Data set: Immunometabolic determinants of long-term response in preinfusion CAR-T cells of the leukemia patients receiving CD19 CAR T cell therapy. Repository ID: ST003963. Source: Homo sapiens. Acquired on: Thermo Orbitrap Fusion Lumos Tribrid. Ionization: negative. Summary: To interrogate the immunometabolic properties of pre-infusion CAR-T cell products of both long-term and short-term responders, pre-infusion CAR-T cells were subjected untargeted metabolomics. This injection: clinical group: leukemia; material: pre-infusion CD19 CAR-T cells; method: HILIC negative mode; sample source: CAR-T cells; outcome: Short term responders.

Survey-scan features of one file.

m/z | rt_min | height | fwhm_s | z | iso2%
764.5244 | 4.43 | 7.5e4 | 7 | 1 | -
279.3758 | 4.44 | 2.5e4 | 121 | - | -
202.0611 | 4.45 | 2.5e5 | 7 | - | -
201.6844 | 4.45 | 1.1e5 | 3 | - | -
116.9344 | 4.45 | 6.6e4 | 22 | - | -
762.5086 | 4.45 | 2.8e4 | 4 | - | -
700.5296 | 4.45 | 2.7e4 | 5 | - | -
218.0065 | 4.45 | 2.7e4 | 28 | - | -
87.0087 | 4.47 | 2.7e5 | 8 | - | -
236.9711 | 4.47 | 1.1e5 | 37 | - | -
740.5244 | 4.47 | 5.4e4 | 5 | 1 | -
738.5087 | 4.47 | 4.7e4 | 5 | 1 | -
742.5403 | 4.48 | 1.4e5 | 6 | 1 | -
85.0065 | 4.49 | 2.8e4 | 8 | - | -
112.9902 | 4.50 | 3.4e4 | 10 | - | -
187.1341 | 4.50 | 2.6e4 | 170 | - | -
85.0059 | 4.50 | 2.5e4 | 5 | - | -
219.9772 | 4.51 | 4.1e4 | 19 | - | -
124.9840 | 4.52 | 6.7e4 | 16 | - | -
202.0515 | 4.52 | 4.5e4 | 4 | - | -
716.5240 | 4.53 | 5.9e4 | 6 | 1 | -
714.5088 | 4.53 | 3.3e4 | 5 | - | -
202.0549 | 4.54 | 8.0e4 | 3 | - | -
339.9272 | 4.54 | 3.6e4 | 18 | - | -
202.0612 | 4.54 | 1.7e5 | 9 | - | -
243.8992 | 4.55 | 9.4e4 | 16 | - | -
245.8947 | 4.55 | 3.3e4 | 18 | - | -
146.9659 | 4.56 | 2.3e5 | 22 | - | -
195.8553 | 4.57 | 5.8e4 | 14 | - | -
199.8499 | 4.58 | 2.7e4 | 13 | - | -
115.0400 | 4.59 | 2.6e5 | 14 | - | -
112.9992 | 4.59 | 2.5e5 | 2 | - | -
225.9265 | 4.59 | 3.3e4 | 12 | - | -
303.0834 | 4.61 | 2.8e4 | 12 | - | -
708.4458 | 4.61 | 2.7e4 | 2 | - | -
279.0388 | 4.62 | 8.9e4 | 13 | - | -
87.0087 | 4.63 | 2.6e5 | 10 | - | -
357.0551 | 4.63 | 7.6e4 | 11 | - | -
197.0431 | 4.63 | 5.1e4 | 31 | - | -
281.0359 | 4.64 | 3.1e4 | 12 | - | -
202.0898 | 4.67 | 2.1e5 | 4 | - | -
260.9967 | 4.67 | 3.2e4 | 131 | - | -
425.1236 | 4.68 | 6.6e4 | 41 | 1 | -
92.0254 | 4.70 | 1.3e5 | 187 | - | -
497.1675 | 4.71 | 3.9e4 | 6 | - | -
248.0800 | 4.72 | 5.6e4 | 5 | 2 | -
687.5457 | 4.72 | 4.7e4 | 4 | 1 | -
112.9992 | 4.74 | 2.7e5 | 9 | - | -
761.5835 | 4.74 | 2.5e5 | 4 | 1 | 14
764.5573 | 4.74 | 4.7e4 | 8 | 1 | -
98.0247 | 4.74 | 2.5e5 | 14 | - | -
201.6842 | 4.74 | 4.4e4 | 19 | - | -
202.0899 | 4.77 | 2.0e5 | 10 | - | -
202.4730 | 4.77 | 4.2e4 | 8 | - | -
202.0389 | 4.77 | 2.7e4 | 8 | - | -
313.9310 | 4.78 | 7.4e4 | 9 | - | -
206.0818 | 4.78 | 2.6e4 | 16 | - | -
500.2787 | 4.79 | 4.0e4 | 7 | - | -
202.0466 | 4.79 | 3.8e4 | 10 | - | -
235.9535 | 4.80 | 1.7e5 | 19 | - | -
165.0750 | 4.80 | 9.4e4 | 16 | - | -
272.8831 | 4.80 | 6.2e4 | 7 | - | -
278.0004 | 4.80 | 4.2e4 | 16 | - | -
237.9505 | 4.80 | 2.7e4 | 23 | - | -
87.0087 | 4.81 | 2.5e5 | 4 | - | -
112.9992 | 4.83 | 2.7e5 | 8 | - | -
193.0701 | 4.83 | 1.6e5 | 16 | 1 | -
87.0087 | 4.83 | 2.7e5 | 7 | - | -
582.3778 | 4.86 | 3.4e4 | 3 | - | -
202.0895 | 4.89 | 1.9e5 | 11 | - | -
480.3096 | 4.89 | 4.7e4 | 11 | 1 | -
554.3462 | 4.90 | 8.3e4 | 3 | 1 | -
302.0548 | 4.91 | 5.2e4 | 34 | - | -
202.0604 | 4.92 | 1.1e5 | 18 | - | -
291.9696 | 4.92 | 3.0e4 | 14 | - | -
376.0447 | 4.92 | 2.6e4 | 13 | - | -
245.0930 | 4.93 | 2.4e5 | 5 | - | -
788.5454 | 4.93 | 3.4e4 | 8 | 1 | -
123.0088 | 4.95 | 3.0e4 | 98 | - | -
111.0200 | 4.96 | 2.5e5 | 6 | - | -
91.0302 | 4.96 | 1.3e5 | 50 | - | -
115.0401 | 4.97 | 2.6e5 | 69 | - | -
202.0577 | 4.98 | 6.1e4 | 3 | - | -
117.0556 | 4.99 | 4.8e4 | 2 | - | -
202.8095 | 4.99 | 2.9e4 | 10 | - | -
202.0895 | 5.03 | 2.1e5 | 6 | - | -
335.9019 | 5.03 | 2.5e4 | 11 | - | -
300.9680 | 5.04 | 6.8e4 | 9 | - | -
280.9972 | 5.04 | 4.4e4 | 10 | - | -
288.8986 | 5.04 | 2.7e4 | 10 | - | -
336.8985 | 5.05 | 9.4e4 | 11 | - | -
233.9241 | 5.05 | 9.2e4 | 11 | - | -
276.9315 | 5.05 | 5.6e4 | 11 | - | -
156.9908 | 5.05 | 5.5e4 | 105 | - | -
174.9545 | 5.05 | 4.9e4 | 11 | - | -
232.9791 | 5.05 | 4.4e4 | 10 | - | -
245.8947 | 5.05 | 3.2e4 | 8 | - | -
178.9838 | 5.05 | 3.0e4 | 10 | - | -
294.8883 | 5.05 | 2.5e4 | 10 | - | -
197.8526 | 5.06 | 2.3e5 | 8 | 1 | 49
195.8554 | 5.06 | 1.7e5 | 9 | - | -
243.8992 | 5.06 | 9.0e4 | 8 | - | -
201.8485 | 5.06 | 5.5e4 | 8 | - | -
398.1236 | 5.06 | 5.0e4 | 23 | - | -
133.0142 | 5.06 | 2.7e4 | 5 | - | -
292.9457 | 5.07 | 7.4e4 | 10 | - | -
170.9968 | 5.07 | 5.3e4 | 24 | - | -
258.9575 | 5.07 | 3.8e4 | 10 | - | -
276.0657 | 5.07 | 2.5e4 | 14 | - | -
292.8913 | 5.08 | 1.9e5 | 9 | - | -
154.9474 | 5.08 | 1.8e5 | 11 | - | -
310.9020 | 5.08 | 1.0e5 | 9 | - | -
234.9214 | 5.08 | 8.0e4 | 10 | - | -
173.9575 | 5.08 | 6.6e4 | 11 | - | -
334.9384 | 5.08 | 6.6e4 | 9 | - | -
214.8797 | 5.08 | 5.9e4 | 8 | - | -
201.0260 | 5.08 | 5.7e4 | 21 | - | -
254.9609 | 5.08 | 5.4e4 | 9 | - | -
370.8686 | 5.08 | 3.8e4 | 10 | - | -
293.8909 | 5.08 | 3.7e4 | 10 | - | -
116.9345 | 5.08 | 3.6e4 | 9 | - | -
374.8946 | 5.08 | 3.3e4 | 6 | - | -
198.9910 | 5.08 | 2.9e4 | 9 | - | -
338.9640 | 5.08 | 2.9e4 | 9 | - | -
270.9258 | 5.08 | 2.8e4 | 8 | - | -
146.9660 | 5.09 | 2.4e5 | 10 | - | -
202.0898 | 5.09 | 2.4e5 | 7 | - | -
160.9355 | 5.09 | 1.5e5 | 21 | - | -
314.9280 | 5.09 | 6.4e4 | 10 | - | -
257.9605 | 5.09 | 5.3e4 | 10 | - | -
258.9208 | 5.09 | 4.4e4 | 12 | - | -
316.9816 | 5.09 | 3.6e4 | 10 | - | -
166.1324 | 5.10 | 2.2e5 | 7 | 1 | -
236.9528 | 5.10 | 7.5e4 | 10 | - | -
202.0497 | 5.10 | 5.4e4 | 10 | - | -
202.4761 | 5.10 | 4.2e4 | 3 | - | -
225.9265 | 5.10 | 4.0e4 | 8 | - | -
194.9060 | 5.11 | 2.2e5 | 10 | - | -
187.8611 | 5.11 | 1.2e5 | 6 | - | -
189.8580 | 5.11 | 7.1e4 | 6 | - | -
216.8802 | 5.11 | 6.2e4 | 3 | - | -
218.8765 | 5.11 | 4.0e4 | 5 | - | -
195.9061 | 5.11 | 3.7e4 | 8 | - | -
321.9035 | 5.12 | 4.6e4 | 2 | - | -
213.8796 | 5.12 | 1.9e5 | 3 | - | -
94.9250 | 5.12 | 1.7e5 | 2 | - | -
315.8333 | 5.12 | 1.2e5 | 3 | - | -
177.9032 | 5.12 | 7.7e4 | 4 | - | -
232.8536 | 5.12 | 7.5e4 | 2 | - | -
215.8766 | 5.12 | 7.4e4 | 3 | - | -
317.8304 | 5.12 | 7.2e4 | 3 | - | -
167.8366 | 5.12 | 4.9e4 | 4 | - | -
202.4729 | 5.12 | 4.3e4 | 9 | - | -
198.9083 | 5.12 | 4.1e4 | 3 | - | -
121.9441 | 5.12 | 4.1e4 | 4 | - | -
192.9587 | 5.12 | 3.9e4 | 6 | - | -
219.8453 | 5.13 | 2.3e5 | 8 | - | -
261.8923 | 5.13 | 1.8e5 | 6 | - | -
202.0611 | 5.13 | 1.5e5 | 5 | - | -
119.9470 | 5.13 | 1.3e5 | 4 | - | -
221.8423 | 5.13 | 1.3e5 | 8 | - | -
263.8893 | 5.13 | 1.2e5 | 6 | - | -
258.8188 | 5.13 | 1.2e5 | 6 | - | -
256.8219 | 5.13 | 1.1e5 | 7 | - | -
171.8886 | 5.13 | 1.0e5 | 3 | - | -
253.8267 | 5.13 | 9.2e4 | 7 | - | -
189.8615 | 5.13 | 9.0e4 | 5 | - | -
173.8857 | 5.13 | 6.6e4 | 3 | - | -
261.8131 | 5.13 | 6.5e4 | 6 | - | -
297.8690 | 5.13 | 6.5e4 | 6 | - | -
238.9127 | 5.13 | 5.6e4 | 9 | - | -
234.8506 | 5.13 | 5.6e4 | 3 | - | -
169.8340 | 5.13 | 5.6e4 | 7 | - | -
299.8660 | 5.13 | 5.4e4 | 7 | - | -
166.0180 | 5.13 | 4.5e4 | 6 | - | -
196.8771 | 5.13 | 4.3e4 | 3 | - | -
330.9189 | 5.13 | 4.2e4 | 5 | - | -
202.0264 | 5.13 | 3.6e4 | 9 | - | -
260.8160 | 5.13 | 3.5e4 | 7 | - | -
178.2930 | 5.13 | 2.5e4 | 5 | - | -
155.8657 | 5.14 | 2.2e5 | 4 | - | -
209.9488 | 5.14 | 1.6e5 | 3 | 1 | 17
174.8285 | 5.14 | 1.4e5 | 8 | - | -
174.9642 | 5.14 | 1.1e5 | 9 | - | -
191.8581 | 5.14 | 7.8e4 | 4 | - | -
252.9415 | 5.14 | 7.7e4 | 4 | - | -
292.0608 | 5.14 | 6.6e4 | 9 | - | -
184.9380 | 5.14 | 6.3e4 | 11 | - | -
201.6837 | 5.14 | 5.7e4 | 4 | - | -
176.8259 | 5.14 | 4.7e4 | 7 | - | -
154.8688 | 5.14 | 4.3e4 | 4 | - | -
266.9241 | 5.14 | 4.2e4 | 3 | - | -
133.0143 | 5.14 | 4.0e4 | 7 | - | -
265.0374 | 5.14 | 3.6e4 | 3 | - | -
186.9335 | 5.14 | 3.5e4 | 9 | - | -
300.0673 | 5.14 | 3.4e4 | 5 | - | -
152.8838 | 5.14 | 3.4e4 | 3 | - | -
335.0805 | 5.14 | 3.3e4 | 5 | - | -
202.8276 | 5.14 | 2.8e4 | 3 | - | -
241.0014 | 5.14 | 2.6e4 | 4 | - | -
